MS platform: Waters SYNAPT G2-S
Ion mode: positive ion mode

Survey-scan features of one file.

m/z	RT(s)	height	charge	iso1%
454.6048	18	5.8e2	-	-
280.1896	23	5.3e2	-	-
832.6826	27	7.4e2	-	-
843.6941	27	6.4e2	-	-
427.3874	27	4.5e2	-	-
485.2998	27	4.4e2	-	-
212.1646	27	3.8e2	-	-
829.6600	32	1.3e3	-	-
383.2507	32	3.3e2	-	-
497.5968	32	3.2e2	-	-
844.6961	35	6.7e2	-	-
459.2781	35	4.9e2	-	-
824.7696	35	4.8e2	-	-
748.5502	35	4.7e2	-	-
815.6144	35	4.6e2	-	-
760.5760	35	4.3e2	-	-
591.3870	35	4.0e2	-	-
354.2840	35	3.2e2	-	-
731.1319	39	1.1e3	1	55
547.3559	39	5.6e2	-	-
289.7773	39	4.6e2	-	-
308.2170	39	4.4e2	-	-
732.5442	39	4.3e2	-	-
184.1690	39	3.8e2	-	-
439.1938	43	6.8e2	-	-
287.7775	43	4.3e2	-	-
380.2958	43	4.2e2	-	-
102.9689	43	4.1e2	-	-
705.4947	43	4.0e2	-	-
552.5055	43	3.7e2	-	-
207.1869	43	3.6e2	-	-
129.1023	43	3.3e2	-	-
395.1656	47	5.6e2	-	-
372.6576	47	3.9e2	-	-
338.6888	47	3.8e2	-	-
561.3777	47	3.7e2	-	-
212.2366	52	1.3e3	-	-
237.2332	52	7.6e2	-	-
210.1561	52	6.6e2	-	-
840.6435	52	4.2e2	-	-
717.5113	52	3.7e2	-	-
552.6354	52	3.4e2	-	-
814.6384	55	5.6e2	-	-
184.0915	55	5.4e2	-	-
696.6481	55	5.0e2	-	-
101.9501	55	4.7e2	-	-
527.2471	55	3.6e2	-	-
210.1832	60	7.0e2	-	-
489.3181	60	6.4e2	-	-
745.5407	60	5.9e2	-	-
414.2694	60	4.7e2	-	-
761.3880	60	4.5e2	-	-
810.7471	60	3.9e2	-	-
313.3201	60	3.7e2	-	-
347.1821	64	1.4e3	-	-
817.6525	64	1.0e3	-	-
152.1067	64	6.7e2	-	-
523.6000	64	4.4e2	-	-
218.1076	64	3.3e2	-	-
131.0858	76	5.5e3	-	-
311.2357	90	5.3e3	-	-
268.1437	97	6.3e3	-	-
744.5509	111	5.5e3	-	-
450.2664	115	6.5e3	-	-
536.2627	120	8.0e3	-	-
574.2191	120	7.7e3	-	-
353.2459	120	5.4e3	-	-
283.1744	120	5.2e3	-	-
642.3589	123	6.4e3	-	-
358.2591	123	2.1e3	-	-
513.2966	123	1.8e3	-	-
288.2160	127	6.0e3	-	-
721.5031	127	5.1e3	1	58
664.4538	127	2.3e3	-	-
341.1833	127	1.6e3	-	-
381.1581	127	1.6e3	-	-
388.2526	132	7.3e3	-	-
357.1588	132	2.5e3	-	-
237.1344	132	2.1e3	-	-
803.5360	132	1.7e3	-	-
389.1835	136	3.7e3	-	-
329.2081	136	3.2e3	-	-
481.2550	136	2.8e3	-	-
122.0240	136	2.7e3	-	-
738.4532	136	1.6e3	-	-
367.1928	136	1.5e3	-	-
388.2375	136	1.5e3	-	-
105.9543	136	1.3e3	-	-
467.3562	141	3.0e3	-	-
357.2615	141	2.7e3	-	-
485.3863	141	2.6e3	-	-
154.0500	141	2.3e3	-	-
268.1470	141	2.3e3	-	-
195.1221	141	2.2e3	-	-
799.5491	141	1.8e3	-	-
607.3815	141	1.8e3	-	-
414.2145	141	1.7e3	-	-
313.2340	141	1.5e3	-	-
662.3263	141	1.3e3	-	-
550.3405	144	6.2e3	-	-
828.5028	144	4.8e3	-	-
551.3372	144	3.5e3	-	-
843.5094	144	3.1e3	-	-
103.9559	144	2.6e3	-	-
785.4479	144	2.6e3	-	-
288.2893	144	2.3e3	-	-
511.3820	144	2.1e3	-	-
485.3564	144	2.0e3	-	-
533.3638	144	1.8e3	-	-
343.1936	144	1.5e3	-	-
787.4549	144	1.3e3	-	-
303.1082	149	4.4e3	-	-
836.5997	149	3.6e3	-	-
793.5611	149	3.1e3	1	57
640.3429	149	2.7e3	-	-
731.5381	149	1.7e3	-	-
230.1400	149	1.7e3	-	-
706.1304	149	1.7e3	-	-
500.3788	149	1.6e3	-	-
688.1964	149	1.5e3	-	-
144.9823	149	1.5e3	-	-
284.1140	153	4.8e3	-	-
248.1504	153	4.7e3	-	-
472.3404	153	2.8e3	-	-
762.5838	153	2.5e3	-	-
489.3144	153	2.5e3	-	-
654.2983	153	2.4e3	-	-
266.1612	153	2.3e3	-	-
598.3332	153	1.9e3	-	-
415.0354	153	1.8e3	-	-
322.2114	153	1.7e3	-	-
707.1275	153	1.4e3	-	-
282.0508	153	1.4e3	-	-
770.4819	153	1.2e3	-	-
435.2038	153	9.6e2	-	-
227.1428	157	8.1e3	-	-
413.2650	157	6.7e3	-	-
518.2322	157	6.3e3	1	40
428.3714	157	6.2e3	1	27
126.0225	157	5.5e3	-	-
502.2576	157	5.2e3	-	-
139.0982	157	4.6e3	-	-
632.4026	157	4.5e3	-	-
484.2476	157	4.1e3	-	-
612.3063	157	3.7e3	-	-
352.1569	157	3.4e3	-	-
199.1478	157	3.3e3	-	-
183.1167	157	3.2e3	-	-
533.3396	157	3.0e3	-	-
354.1723	157	2.9e3	-	-
420.2191	157	2.9e3	-	-
213.1634	157	2.8e3	-	-
293.2256	157	2.8e3	-	-
368.1878	157	2.6e3	-	-
141.0703	157	2.5e3	-	-
211.1475	157	2.5e3	-	-
223.1475	157	2.4e3	-	-
179.0855	157	2.4e3	-	-
128.0622	157	2.3e3	-	-
185.1323	157	2.3e3	-	-
159.1170	157	2.2e3	-	-
165.0700	157	2.2e3	-	-
227.1803	157	2.1e3	-	-
171.1167	157	1.9e3	-	-
540.2637	157	1.8e3	-	-
324.3256	157	1.7e3	-	-
152.0617	157	1.7e3	-	-
596.3327	157	1.6e3	-	-
253.1941	157	1.3e3	-	-
122.0718	162	3.0e3	-	-
208.0635	162	2.8e3	-	-
295.2045	162	2.6e3	-	-
225.1634	162	2.5e3	-	-
157.1012	162	2.4e3	-	-
446.3239	162	2.3e3	-	-
241.1580	162	1.9e3	-	-
755.5384	162	1.7e3	-	-
631.1107	162	1.3e3	-	-
552.2794	165	3.5e3	-	-
768.5502	165	2.7e3	-	-
577.3695	165	2.7e3	-	-
218.1384	165	2.5e3	-	-
422.3244	165	2.4e3	-	-
572.3722	165	1.8e3	-	-
598.2966	165	1.6e3	-	-
770.5643	165	1.4e3	-	-
398.3248	170	4.9e3	-	-
799.5199	170	2.0e3	-	-
791.5361	170	1.8e3	-	-
761.4484	170	1.7e3	-	-
786.4522	170	1.6e3	-	-
826.5264	170	1.5e3	-	-
628.1766	170	1.3e3	-	-
799.5365	174	5.5e3	-	-
465.2836	174	4.3e3	1	31
169.1336	174	4.3e3	-	-
650.1666	174	4.0e3	-	-
802.4754	174	3.5e3	-	-
143.0306	174	2.8e3	-	-
751.2297	174	2.3e3	1	55
